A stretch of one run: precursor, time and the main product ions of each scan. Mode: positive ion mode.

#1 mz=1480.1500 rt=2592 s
Product m/z, norm. int.
1421.1707, 142
1420.5452, 36
945.7675, 112
944.7174, 117
943.6871, 86
919.8103, 32
918.7638, 25
903.5995, 28
901.9139, 23
776.6228, 77
775.6505, 141
774.7631, 151
762.6351, 489
761.6365, 733
760.6295, 941
759.6816, 50
758.7451, 39
750.7472, 31
749.6472, 45
748.6316, 51
746.6023, 464
745.6149, 382
744.6063, 238
736.6515, 146
735.6290, 225
734.5989, 455
733.6572, 139
732.5650, 67
720.6022, 999
719.6127, 998
718.5989, 692

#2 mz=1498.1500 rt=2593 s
Product m/z, norm. int.
1439.1946, 145
947.5903, 24
946.7505, 37
945.7346, 69
920.6683, 32
919.7070, 74
918.6573, 24
778.7479, 30
777.6389, 88
776.6969, 135
775.6237, 115
774.6719, 38
764.5888, 225
763.6230, 666
762.6174, 999
761.6251, 708
760.6125, 206
752.6775, 28
751.5664, 93
750.6193, 156
749.6210, 80
748.5688, 23
738.6443, 215
737.6205, 660
736.5986, 933
735.6082, 618
734.5775, 211

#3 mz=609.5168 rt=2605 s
Product m/z, norm. int.
592.4554, 27
591.5515, 384
573.5299, 53
553.4258, 193
552.4536, 29
535.5136, 56
517.5970, 74
371.2297, 37
355.0458, 328
313.2480, 34
311.2772, 62
305.2373, 244
303.3262, 27
293.2736, 33
287.2716, 56
285.2411, 78
281.1375, 50
279.2308, 999
277.2151, 58
271.1542, 25
269.1753, 53
261.2594, 37
227.1941, 34
213.2096, 35
211.0664, 26
203.1615, 45
199.1186, 34
197.1984, 34
185.1327, 34
175.1376, 28
173.0890, 28
171.0491, 32
161.1444, 25
159.0478, 24
135.1157, 37
131.0482, 25

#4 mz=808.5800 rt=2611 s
Product m/z, norm. int.
749.5341, 999
625.5499, 179
183.9996, 340

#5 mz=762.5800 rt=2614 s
Product m/z, norm. int.
186.0268, 105
185.0210, 290
184.0498, 999

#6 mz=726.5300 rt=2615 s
Product m/z, norm. int.
708.5245, 375
667.5932, 21
585.5068, 531
546.5493, 20
390.2506, 268
366.2357, 556
365.2415, 999
364.2417, 716
363.2618, 221
362.2499, 298
361.2504, 164
337.2340, 52

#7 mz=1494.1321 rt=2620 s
Product m/z, norm. int.
1435.1553, 54
943.6682, 52
917.6300, 55
774.6076, 144
761.5865, 26
760.6098, 999
748.6067, 153
734.6139, 887
733.7714, 23

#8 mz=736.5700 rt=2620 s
Product m/z, norm. int.
186.0760, 110
185.0754, 247
184.0718, 999
124.9988, 49

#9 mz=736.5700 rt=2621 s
Product m/z, norm. int.
186.0269, 127
185.0216, 297
184.0276, 999

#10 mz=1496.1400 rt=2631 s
Product m/z, norm. int.
1437.0652, 110
945.7311, 55
944.7059, 61
943.7612, 23
919.6455, 50
918.6394, 49
917.7261, 22
776.6580, 99
775.6227, 149
774.6422, 88
763.7278, 21
762.6206, 600
761.6191, 999
760.6304, 573
750.6205, 75
749.6306, 151
748.6268, 72
736.5997, 534
735.6068, 934
734.6222, 558

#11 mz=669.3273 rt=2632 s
Product m/z, norm. int.
652.3116, 999
651.3942, 111
613.5020, 32
339.9969, 328
295.2715, 988
277.2398, 91

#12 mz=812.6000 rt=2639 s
Product m/z, norm. int.
752.5803, 23
627.5962, 126
311.3145, 33
186.0247, 47
185.0354, 184
184.0477, 999

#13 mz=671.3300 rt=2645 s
Product m/z, norm. int.
654.8328, 40
654.2122, 999
341.9901, 153
341.0753, 52
340.0695, 91
297.2779, 244
296.2779, 229
295.2699, 447
278.2711, 21
277.3351, 45

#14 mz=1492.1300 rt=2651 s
Product m/z, norm. int.
1433.0817, 77
944.6895, 40
943.6875, 88
915.6561, 52
800.7203, 30
787.6633, 25
786.6323, 140
774.5952, 148
762.5873, 22
761.5852, 71
760.5833, 960
758.6707, 90
746.5891, 134
734.5934, 78
732.5864, 999
731.6816, 41
730.5848, 31
706.5806, 106
705.6400, 21

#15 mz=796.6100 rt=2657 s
Product m/z, norm. int.
737.5421, 29
655.5945, 303
654.6005, 40
653.5988, 29
186.0189, 29
184.9905, 133
184.0224, 999

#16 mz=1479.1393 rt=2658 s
Product m/z, norm. int.
1420.1814, 139
944.7784, 95
943.7053, 54
787.7123, 39
786.7178, 54
775.6639, 133
774.7139, 105
762.7631, 55
761.6599, 634
760.6431, 622
759.6972, 28
745.6565, 112
744.6953, 104
735.6391, 65
734.7375, 51
733.6271, 141
732.6196, 122
720.2820, 28
719.6277, 877
718.6426, 999
693.6705, 28
692.5960, 48

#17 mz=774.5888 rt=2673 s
Product m/z, norm. int.
756.5302, 98
731.5160, 102
730.5040, 24
650.5163, 42
633.5278, 50
390.2310, 641
385.2288, 209
197.9937, 68
184.9526, 31
183.9952, 999

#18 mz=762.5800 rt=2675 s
Product m/z, norm. int.
744.5642, 26
385.2689, 63
378.2686, 176
186.0000, 118
184.9911, 293
184.0212, 999

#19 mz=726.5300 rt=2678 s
Product m/z, norm. int.
708.5669, 299
667.5322, 30
585.5593, 999
390.8945, 37
390.2763, 866
388.2906, 104
366.2664, 253
365.2654, 466
364.2618, 419
363.2922, 139
362.2805, 145
361.2702, 76
339.2790, 20
337.2823, 208

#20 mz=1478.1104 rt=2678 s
Product m/z, norm. int.
1419.1660, 65
943.7948, 92
901.7546, 33
786.7443, 53
774.6455, 132
762.7510, 35
761.6205, 66
760.6261, 709
746.6531, 41
744.6348, 133
734.6654, 65
732.6423, 136
719.5128, 27
718.6251, 999
717.6531, 59
716.7898, 27
692.6560, 51

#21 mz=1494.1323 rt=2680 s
Product m/z, norm. int.
1435.1602, 64
943.7617, 61
917.6758, 50
774.6339, 145
762.5886, 38
761.6085, 71
760.6022, 999
748.6265, 113
734.5999, 869
733.6411, 85
732.5963, 34

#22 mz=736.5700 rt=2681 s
Product m/z, norm. int.
186.0762, 105
185.0755, 242
184.0719, 999

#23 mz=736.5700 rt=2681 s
Product m/z, norm. int.
378.2613, 41
186.0252, 122
185.0192, 313
184.0366, 999

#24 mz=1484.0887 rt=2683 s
Product m/z, norm. int.
1425.0494, 126
1244.8363, 81
1092.3496, 87
949.9318, 94
920.8186, 93
917.7129, 102
873.6786, 159
847.5771, 74
795.6042, 94
794.7312, 206
787.8303, 83
768.7965, 217
767.6210, 81
766.7499, 174
764.9050, 122
763.5953, 234
762.7787, 266
761.6340, 170
751.7499, 153
750.7242, 322
749.6725, 999
748.7193, 634
737.6887, 219
736.4759, 331
735.6387, 481
734.7764, 443
733.6069, 148
732.7668, 91
723.7301, 70
722.5258, 93
721.7119, 177
718.6340, 298
716.5933, 145
704.7390, 111
692.5137, 138
604.6681, 91

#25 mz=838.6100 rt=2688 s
Product m/z, norm. int.
653.5773, 283
185.9748, 45
184.9906, 230
183.9952, 999

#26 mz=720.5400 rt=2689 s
Product m/z, norm. int.
580.1592, 45
579.5431, 999
578.5609, 144
577.5579, 95
185.0005, 23
184.0174, 220

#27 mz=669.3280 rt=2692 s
Product m/z, norm. int.
652.2214, 999
339.9532, 286
295.2289, 862
277.2112, 101

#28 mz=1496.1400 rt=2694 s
Product m/z, norm. int.
1437.0864, 134
945.7850, 65
944.7103, 52
919.7041, 37
918.7322, 52
917.8903, 21
820.5549, 28
776.6677, 89
775.7131, 136
774.6912, 85
763.5231, 29
762.6016, 632
761.6173, 999
760.6262, 513
750.6177, 81
749.6298, 145
748.5396, 91
737.5757, 23
736.5674, 523
735.6724, 931
734.6149, 666
733.6331, 28

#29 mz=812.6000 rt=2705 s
Product m/z, norm. int.
627.5899, 101
186.0082, 28
185.0215, 119
184.0411, 999

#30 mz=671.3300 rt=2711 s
Product m/z, norm. int.
654.2612, 999
652.9330, 75
615.4692, 37
614.6301, 30
342.0024, 121
341.0871, 43
340.0147, 80
297.3172, 181
296.3238, 140
295.3257, 371
277.3193, 24

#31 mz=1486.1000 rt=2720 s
Product m/z, norm. int.
1436.6329, 51
1426.9501, 215
977.7229, 65
966.8085, 123
965.7866, 140
901.7216, 177
871.8705, 35
796.8149, 73
795.6499, 45
794.7485, 302
782.5262, 33
772.6539, 91
770.7342, 195
769.8179, 55
768.6792, 999
767.6515, 206
766.7632, 257
764.6820, 38
752.5262, 84
750.8987, 30
744.6122, 60
740.5751, 42
737.9298, 97
732.4836, 215
730.6246, 118
720.5648, 121
718.6017, 665
716.7274, 43
706.1489, 140
704.8574, 149
692.9054, 150
676.6094, 54
585.7612, 56
577.5365, 34
476.3269, 103
308.1852, 30

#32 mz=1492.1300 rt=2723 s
Product m/z, norm. int.
1433.0809, 93
943.7429, 88
915.6475, 41
800.7378, 37
787.6533, 36
786.6021, 204
774.6981, 185
761.7145, 51
760.5746, 956
758.5348, 119
748.6254, 27
746.5602, 131
734.5945, 85
733.5630, 23
732.5560, 999
706.5615, 176

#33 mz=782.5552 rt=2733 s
Product m/z, norm. int.
723.5439, 999
722.6704, 20
641.5982, 49
627.5902, 22
599.5491, 171
184.0453, 754

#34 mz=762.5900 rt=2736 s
Product m/z, norm. int.
378.2704, 52
186.0175, 109
185.0295, 277
184.0458, 999

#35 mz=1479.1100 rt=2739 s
Product m/z, norm. int.
1420.2615, 83
957.7727, 35
944.6801, 107
943.7336, 103
918.7252, 23
917.7494, 23
901.7603, 30
801.6292, 40
787.6885, 83
786.6670, 58
775.6348, 157
774.5641, 181
763.6141, 48
762.5413, 32
761.6024, 626
760.5920, 638
759.7605, 43
747.6584, 67
746.5977, 34
745.6252, 91
744.6808, 142
735.5859, 54
734.6595, 76
733.5674, 189
732.6370, 136
720.4719, 23
719.5844, 860
718.5629, 999
707.7549, 22
693.6467, 113
692.6298, 121

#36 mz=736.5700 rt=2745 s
Product m/z, norm. int.
186.0762, 114
185.0756, 262
184.0721, 999
124.9989, 21

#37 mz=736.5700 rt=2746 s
Product m/z, norm. int.
718.6580, 30
378.2546, 60
186.0038, 139
185.0196, 318
184.0134, 999

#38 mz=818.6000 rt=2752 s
Product m/z, norm. int.
774.6018, 27
759.5460, 105
758.5294, 67
677.5806, 190
676.5873, 22
633.6105, 182
550.3167, 143
508.3895, 27
184.0035, 999

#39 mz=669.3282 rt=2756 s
Product m/z, norm. int.
652.2339, 999
613.4348, 389
557.4188, 38
544.5370, 23
339.9726, 266
295.2576, 843
277.2567, 79

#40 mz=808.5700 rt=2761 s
Product m/z, norm. int.
749.5617, 818
653.5737, 56
625.5702, 155
185.0149, 32
184.0415, 999

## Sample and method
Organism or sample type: Homo sapiens
MS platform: LTQ Orbitrap Velos
Preparation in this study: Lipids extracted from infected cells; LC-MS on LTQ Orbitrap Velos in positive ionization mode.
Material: cells
Time: 12 h post-infection
Strain: 2B4
Dose: MOI 5
Treatment: mock infection
Method: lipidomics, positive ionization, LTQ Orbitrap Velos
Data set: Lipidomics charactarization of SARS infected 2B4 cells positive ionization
